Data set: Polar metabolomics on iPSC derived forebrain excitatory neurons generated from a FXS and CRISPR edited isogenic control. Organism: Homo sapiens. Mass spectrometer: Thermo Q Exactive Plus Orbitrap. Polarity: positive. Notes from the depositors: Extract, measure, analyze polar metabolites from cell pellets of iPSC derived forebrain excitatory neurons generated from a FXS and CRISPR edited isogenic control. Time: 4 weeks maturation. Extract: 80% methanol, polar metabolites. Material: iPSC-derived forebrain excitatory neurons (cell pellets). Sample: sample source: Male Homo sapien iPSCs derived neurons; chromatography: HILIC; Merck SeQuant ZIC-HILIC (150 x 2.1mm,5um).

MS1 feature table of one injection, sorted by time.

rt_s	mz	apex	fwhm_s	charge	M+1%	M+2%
843	261.121	2.4e4	32	-	-	-
843	108.081	2.3e4	22	-	-	-
845	172.146	3.6e4	13	-	-	-
845	192.102	2.7e4	25	-	-	-
845	98.985	1.9e4	28	-	-	-
846	124.938	2.6e4	113	-	-	-
846	242.999	2.4e4	62	-	-	-
846	153.091	2.3e4	33	-	-	-
846	297.242	2.1e4	19	-	-	-
846	136.112	2.0e4	13	-	-	-
846	158.137	2.0e4	16	-	-	-
848	100.112	4.3e5	16	-	-	-
848	139.018	4.3e5	181	-	-	-
848	160.097	2.7e4	134	-	-	-
849	181.122	2.2e4	38	-	-	-
851	365.105	3.0e4	39	-	-	-
851	238.180	2.8e4	10	-	-	-
851	153.066	2.1e4	41	-	-	-
851	380.858	2.1e4	12	-	-	-
851	107.086	2.0e4	12	-	-	-
852	120.091	3.2e4	16	-	-	-
854	85.051	2.4e4	28	-	-	-
854	251.070	2.2e4	41	-	-	-
854	183.102	2.0e4	7	-	-	-
855	124.041	9.5e4	41	-	-	-
855	111.075	2.1e4	29	-	-	-
857	96.081	2.3e5	58	-	-	-
857	212.085	4.8e4	39	-	-	-
857	118.083	4.7e4	10	-	-	-
857	340.884	2.2e4	38	-	-	-
857	121.101	2.0e4	19	-	-	-
858	148.087	2.8e4	16	-	-	-
858	123.092	2.7e4	94	-	-	-
858	162.112	2.5e4	28	-	-	-
858	149.082	2.3e4	28	-	-	-
858	213.123	2.1e4	10	-	-	-
859	135.077	2.5e4	22	-	-	-
859	71.069	2.0e4	13	-	-	-
859	187.108	1.9e4	10	-	-	-
861	118.091	5.9e4	70	-	-	-
862	235.180	2.3e4	17	-	-	-
862	200.165	2.2e4	7	-	-	-
862	118.099	2.0e4	13	-	-	-
864	74.103	3.2e4	26	-	-	-
864	354.866	2.7e4	30	-	-	-
864	132.077	2.2e4	15	-	-	-
864	280.984	1.9e4	9	-	-	-
865	114.092	4.9e5	4	-	-	-
865	181.122	2.1e4	17	-	-	-
867	341.880	2.0e4	20	-	-	-
868	70.066	2.4e5	9	-	-	-
868	105.074	2.6e4	42	-	-	-
868	373.322	2.5e4	78	-	-	-
868	134.081	2.3e4	22	-	-	-
868	220.169	2.2e4	23	-	-	-
870	118.082	5.7e4	51	-	-	-
870	143.118	3.1e4	158	-	-	-
870	131.082	2.6e4	28	-	-	-
870	188.107	2.3e4	36	-	-	-
870	192.102	2.2e4	28	-	-	-
870	183.168	2.0e4	30	-	-	-
870	186.149	2.0e4	20	-	-	-
871	227.102	2.4e4	35	-	-	-
871	244.902	2.3e4	17	-	-	-
871	484.976	2.0e4	15	-	-	-
873	146.980	3.5e5	12	-	-	-
873	127.098	9.4e4	67	-	-	-
873	212.085	4.4e4	64	-	-	-
873	251.200	2.7e4	16	-	-	-
873	88.073	2.3e4	30	-	-	-
874	114.092	4.8e5	13	-	-	-
874	169.097	2.7e4	76	-	-	-
875	235.080	1.9e4	15	-	-	-
877	100.112	4.2e5	25	-	-	-
877	280.984	2.2e4	16	-	-	-
878	204.007	2.9e4	39	-	-	-
878	153.066	2.5e4	10	-	-	-
878	203.184	2.3e4	17	-	-	-
878	138.103	2.1e4	25	-	-	-
878	209.154	2.1e4	12	-	-	-
878	213.148	2.0e4	12	-	-	-
880	114.092	4.9e5	10	-	-	-
880	120.091	4.3e4	26	-	-	-
881	108.056	2.8e4	89	-	-	-
883	222.112	4.2e4	147	-	-	-
884	146.980	2.8e5	45	-	-	-
884	316.961	2.9e4	29	-	-	-
884	226.904	2.7e4	44	-	-	-
884	159.100	2.3e4	32	-	-	-
886	124.041	8.2e4	23	-	-	-
886	162.112	2.4e4	29	-	-	-
886	237.196	2.3e4	16	-	-	-
886	155.107	2.1e4	28	-	-	-
886	117.960	1.9e4	19	-	-	-
887	97.992	3.5e5	115	-	-	-
887	70.066	2.7e5	10	-	-	-
887	213.123	2.6e4	60	-	-	-
887	107.049	2.4e4	29	-	-	-
887	185.117	2.2e4	12	-	-	-
887	341.880	2.0e4	12	-	-	-
887	186.149	2.0e4	17	-	-	-
887	194.154	2.0e4	17	-	-	-
889	100.112	4.5e5	17	-	-	-
889	96.081	2.2e5	25	-	-	-
889	120.091	2.4e4	7	-	-	-
889	196.133	2.3e4	25	-	-	-
890	181.122	2.1e4	10	-	-	-
890	170.154	2.1e4	29	-	-	-
890	190.134	2.0e4	23	-	-	-
891	106.052	2.2e4	62	-	-	-
891	376.848	2.1e4	22	-	-	-
891	119.040	2.0e4	15	-	-	-
894	133.105	2.0e4	23	-	-	-
896	259.957	2.1e4	20	-	-	-
897	227.102	2.5e4	15	-	-	-
897	105.074	2.1e4	55	-	-	-
897	267.173	2.1e4	19	-	-	-
899	137.082	2.3e4	10	-	-	-
899	314.269	2.2e4	15	-	-	-
899	184.133	2.1e4	33	-	-	-
900	139.018	4.5e5	23	-	-	-
900	159.076	2.1e4	30	-	-	-
902	70.066	2.3e5	9	-	-	-
902	120.091	4.1e4	19	-	-	-
902	131.082	2.9e4	20	-	-	-
902	117.960	2.6e4	12	-	-	-
902	74.118	2.4e4	65	-	-	-
902	183.102	2.4e4	39	-	-	-
902	209.128	2.3e4	86	-	-	-
902	177.127	2.3e4	55	-	-	-
903	149.071	2.0e4	13	-	-	-
904	114.092	4.9e5	13	-	-	-
904	120.091	3.9e4	20	-	-	-
904	118.069	2.9e4	93	-	-	-
904	170.093	2.0e4	12	-	-	-
906	75.103	2.7e4	25	-	-	-
906	166.098	2.3e4	87	-	-	-
906	206.190	2.3e4	16	-	-	-
906	251.200	1.9e4	13	-	-	-
907	100.112	4.5e5	20	-	-	-
907	212.164	2.4e4	103	-	-	-
909	194.154	2.0e4	12	-	-	-
910	241.216	2.4e4	28	-	-	-
910	242.999	2.2e4	29	-	-	-
912	146.154	2.4e4	32	-	-	-
912	194.137	2.4e4	71	-	-	-
913	96.081	2.1e5	12	-	-	-
913	238.180	2.5e4	61	-	-	-
915	140.070	2.3e4	16	-	-	-
915	220.169	2.1e4	57	-	-	-
916	114.092	5.1e5	12	-	-	-
916	118.091	5.5e4	22	-	-	-
916	149.071	2.1e4	7	-	-	-
918	124.041	1.0e5	55	-	-	-
918	213.215	2.2e4	19	-	-	-
918	237.196	2.1e4	26	-	-	-
919	118.083	5.8e4	33	-	-	-
919	159.100	2.5e4	38	-	-	-
919	129.070	1.9e4	12	-	-	-
920	123.081	3.3e4	180	-	-	-
920	203.956	2.0e4	19	-	-	-
920	124.938	1.9e4	6	-	-	-
923	118.091	5.8e4	26	-	-	-
923	226.904	2.5e4	15	-	-	-
923	171.157	2.4e4	9	-	-	-
923	314.269	2.1e4	19	-	-	-
923	186.149	2.1e4	16	-	-	-
925	155.107	2.4e4	30	-	-	-
926	129.139	2.8e4	49	-	-	-
926	185.128	1.9e4	19	-	-	-
928	118.082	5.2e4	36	-	-	-
928	204.008	2.7e4	62	-	-	-
928	283.165	2.2e4	73	-	-	-
929	100.112	4.7e5	19	-	-	-
929	140.070	2.1e4	25	-	-	-
929	134.081	2.1e4	41	-	-	-
929	136.112	1.9e4	15	-	-	-
931	128.954	3.0e5	157	-	-	-
931	96.081	2.1e5	19	-	-	-
931	239.106	3.1e4	12	-	-	-
931	115.055	2.4e4	38	-	-	-
931	173.129	2.2e4	12	-	-	-
931	133.105	2.1e4	57	-	-	-
931	148.087	2.1e4	52	-	-	-
931	108.081	2.1e4	35	-	-	-
932	118.074	2.3e4	20	-	-	-
932	182.118	2.2e4	16	-	-	-
934	242.999	1.9e4	13	-	-	-
935	235.180	2.1e4	30	-	-	-
938	234.149	2.4e4	30	-	-	-
938	162.112	2.1e4	7	-	-	-
938	164.115	2.0e4	29	-	-	-
939	100.112	4.5e5	9	-	-	-
941	83.061	2.7e5	10	-	-	-
941	226.904	2.1e4	10	-	-	-
942	299.949	2.3e4	16	-	-	-
944	205.004	3.1e4	9	-	-	-
944	251.200	2.3e4	30	-	-	-
945	114.092	4.9e5	13	-	-	-
947	115.050	2.5e4	23	-	-	-
